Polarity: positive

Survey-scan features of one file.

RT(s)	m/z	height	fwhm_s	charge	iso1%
1042	751.531	5.6e1	6	-	-
1043	568.583	6.0e1	32	-	-
1043	621.615	5.5e1	5	-	-
1044	590.561	6.4e1	4	-	-
1044	554.575	6.2e1	4	-	-
1044	674.657	5.5e1	23	-	-
1044	550.540	5.3e1	8	-	-
1044	688.657	5.1e1	5	-	-
1045	633.610	5.0e1	12	-	-
1045	652.671	5.2e1	12	-	-
1046	658.633	5.1e1	11	-	-
1046	764.536	5.0e1	2	-	-
1046	833.483	8.5e1	4	-	-
1046	788.484	6.9e1	4	-	-
1047	797.527	3.6e3	3	1	43
1047	792.571	9.7e2	3	1	57
1047	771.474	4.8e2	3	1	48
1047	731.445	3.6e2	3	1	42
1047	813.502	3.1e2	3	1	53
1047	806.589	2.3e2	4	1	49
1047	865.518	1.3e2	3	1	52
1047	766.509	1.3e2	2	-	-
1047	820.599	7.7e1	3	-	-
1047	636.634	7.3e1	4	-	-
1047	607.593	5.7e1	3	-	-
1047	747.429	5.5e1	4	-	-
1047	664.677	5.2e1	7	-	-
1047	691.410	2.8e2	3	1	44
1047	613.493	2.7e2	3	-	-
1047	753.415	1.8e2	3	-	-
1047	608.612	8.4e1	12	-	-
1047	592.583	7.9e1	23	-	-
1047	634.623	7.7e1	5	-	-
1047	765.466	6.7e1	3	-	-
1048	660.645	5.8e1	4	-	-
1048	624.640	6.4e1	9	-	-
1049	620.617	8.4e1	10	-	-
1049	566.563	6.6e1	3	-	-
1049	646.626	6.3e1	3	-	-
1049	661.478	5.5e1	3	-	-
1049	676.664	6.7e1	13	-	-
1049	540.553	6.2e1	22	-	-
1049	609.621	5.9e1	10	-	-
1050	578.570	7.0e1	20	-	-
1050	621.606	5.7e1	4	-	-
1050	617.576	5.0e1	18	-	-
1050	633.620	4.9e1	7	-	-
1050	595.598	5.0e1	6	-	-
1051	648.648	7.3e1	9	-	-
1051	631.594	4.9e1	13	-	-
1051	620.611	8.9e1	11	1	52
1051	610.631	7.0e1	12	1	43
1051	596.614	6.4e1	22	-	-
1051	182.197	5.5e1	15	-	-
1052	662.655	6.9e1	13	-	-
1052	646.628	6.8e1	16	-	-
1052	550.535	6.2e1	14	-	-
1052	638.656	5.4e1	13	-	-
1053	581.583	5.3e1	5	-	-
1053	565.544	5.3e1	4	-	-
1053	566.568	7.0e1	6	-	-
1053	593.581	6.2e1	6	-	-
1053	590.575	5.3e1	4	-	-
1054	616.574	5.3e1	5	-	-
1055	622.626	8.1e1	10	-	-
1055	568.575	6.2e1	4	-	-
1055	664.676	5.3e1	6	-	-
1057	265.970	5.5e1	4	-	-
1058	594.595	8.2e1	18	-	-
1058	610.616	6.0e1	4	-	-
1058	692.672	5.6e1	4	-	-
1058	636.645	6.7e1	4	-	-
1058	638.639	5.9e1	4	-	-
1059	590.572	6.6e1	3	-	-
1059	662.644	6.6e1	7	-	-
1059	226.959	6.3e1	11	-	-
1059	674.653	5.7e1	12	-	-
1059	621.613	5.4e1	14	-	-
1059	633.610	5.1e1	10	-	-
1059	634.628	8.2e1	11	-	-
1059	606.593	8.1e1	3	-	-
1059	604.571	7.1e1	2	-	-
1059	660.636	6.3e1	6	-	-
1059	644.608	5.5e1	14	-	-
1060	648.636	7.2e1	14	-	-
1060	265.968	5.3e1	9	-	-
1060	617.577	5.1e1	2	-	-
1061	580.576	7.2e1	5	-	-
1061	576.557	6.0e1	8	-	-
1061	630.595	5.4e1	8	-	-
1061	577.548	5.0e1	11	-	-
1061	592.579	8.5e1	15	-	-
1061	650.648	6.8e1	7	-	-
1061	579.566	5.4e1	18	-	-
1061	682.641	5.0e1	3	-	-
1062	608.609	8.4e1	10	-	-
1062	603.561	5.4e1	12	-	-
1062	602.563	5.2e1	8	-	-
1063	650.653	8.0e1	4	-	-
1063	620.619	7.3e1	5	-	-
1063	632.615	7.2e1	7	-	-
1063	554.567	5.7e1	22	-	-
1063	635.627	5.2e1	4	-	-
1064	594.598	8.6e1	7	-	-
1064	622.623	8.2e1	11	-	-
1064	624.639	6.7e1	14	-	-
1064	610.621	6.1e1	4	-	-
1064	616.580	6.1e1	15	-	-
1064	692.702	6.1e1	4	-	-
1064	647.628	4.9e1	10	-	-
1064	608.615	8.5e1	5	1	62
1064	622.634	7.6e1	7	-	-
1065	564.549	6.7e1	9	-	-
1065	593.581	6.7e1	9	-	-
1065	550.535	6.0e1	5	-	-
1065	674.657	5.2e1	4	-	-
1065	604.583	7.7e1	8	-	-
1065	590.566	7.6e1	9	-	-
1065	652.670	6.4e1	4	-	-
1065	568.580	6.2e1	7	-	-
1065	607.602	5.9e1	5	-	-
1065	617.578	5.3e1	4	-	-
1065	588.549	5.0e1	11	-	-
1066	620.609	8.6e1	5	-	-
1066	566.570	8.4e1	12	-	-
1066	606.601	8.0e1	7	-	-
1066	631.594	6.0e1	9	-	-
1066	662.668	5.9e1	6	-	-
1066	658.617	5.8e1	10	-	-
1066	567.565	5.0e1	7	-	-
1066	580.581	7.8e1	5	-	-
1066	578.569	6.5e1	4	-	-
1066	610.631	6.4e1	6	-	-
1066	582.597	6.2e1	7	-	-
1066	591.564	5.9e1	12	-	-
1066	660.646	5.8e1	8	-	-
1066	664.680	5.7e1	4	-	-
1066	607.593	5.7e1	3	-	-
1066	595.605	5.6e1	6	-	-
1066	562.529	5.5e1	6	-	-
1066	565.545	5.2e1	11	-	-
1066	524.521	5.0e1	10	-	-
1067	619.595	5.4e1	19	-	-
1067	144.984	4.6e2	15	-	-
1067	146.984	2.6e2	16	-	-
1067	103.959	1.6e2	15	-	-
1067	527.852	5.9e1	5	-	-
1068	527.859	1.1e2	4	-	-
1069	490.821	8.9e2	2	1	26
1069	449.796	5.4e2	2	-	-
1069	494.818	3.9e2	2	-	-
1069	486.829	3.2e2	3	-	-
1069	451.798	1.7e2	2	-	-
1069	445.803	1.4e2	3	-	-
1069	106.090	8.0e1	2	-	-
1069	149.957	3.7e2	2	-	-
1069	153.956	1.8e2	2	-	-
1069	115.969	1.3e2	2	-	-
1069	308.898	1.2e2	2	-	-
1069	447.802	7.9e1	3	-	-
1069	102.511	7.7e1	3	-	-
1069	117.964	6.9e1	2	-	-
1069	312.892	6.0e1	2	-	-
1070	243.893	1.4e2	4	1	25
1070	223.994	1.2e2	4	-	-
1070	165.986	7.0e1	5	-	-
1070	284.918	6.9e1	5	-	-
1071	274.868	7.0e1	4	-	-
1072	241.888	4.2e2	7	1	23
1072	239.897	6.4e1	4	-	-
1073	213.896	8.2e1	5	1	26
1073	254.919	7.2e1	6	-	-
1073	313.820	6.4e1	3	1	30
1073	341.818	5.7e1	4	-	-
1073	353.842	5.1e1	5	-	-
1073	174.959	5.1e1	4	-	-
1074	172.960	9.7e1	4	-	-
1074	131.933	8.3e1	4	-	-
1074	199.983	7.6e1	2	-	-
1075	158.964	4.9e2	18	-	-
1075	156.973	5.3e1	7	-	-
1076	114.972	6.7e1	5	-	-
1076	171.998	6.0e1	13	-	-
1076	169.981	6.3e1	15	-	-
1076	172.001	5.8e1	8	-	-
1077	111.984	1.0e2	9	-	-
1078	110.020	2.1e2	18	-	-
1078	154.994	1.6e2	16	-	-
1078	147.972	7.3e1	11	-	-
1078	142.967	6.0e1	5	-	-
1079	128.955	1.9e2	20	-	-
1079	111.981	1.3e2	5	-	-
1079	130.970	2.6e2	19	-	-
1079	258.891	1.7e2	27	-	-
1081	159.973	7.4e1	23	-	-
1081	112.962	5.2e1	19	-	-
1082	139.970	6.8e1	12	-	-
1083	275.896	5.1e1	8	-	-
1084	287.895	1.1e2	20	-	-
1084	113.963	5.9e2	27	-	-
1084	142.967	7.7e1	12	-	-
1085	114.970	7.0e1	23	-	-
1086	363.796	7.3e1	22	-	-
1088	111.976	7.9e1	6	-	-
1089	186.963	8.2e1	13	-	-
1090	246.869	1.7e2	16	-	-
1090	141.959	6.1e2	46	-	-
1090	246.866	1.8e2	17	-	-
1092	186.961	7.7e1	7	-	-
1093	408.793	5.0e1	14	-	-
1093	142.967	6.9e1	13	-	-
1094	111.972	5.8e1	11	-	-
1094	139.968	6.1e1	22	-	-
1096	139.971	6.7e1	5	-	-
1099	128.956	7.7e1	22	-	-
1103	186.962	5.0e1	15	-	-
1104	246.870	6.6e1	11	-	-
1114	258.892	5.1e1	7	-	-
1133	118.946	6.5e1	58	-	-
1145	145.938	5.2e1	6	-	-
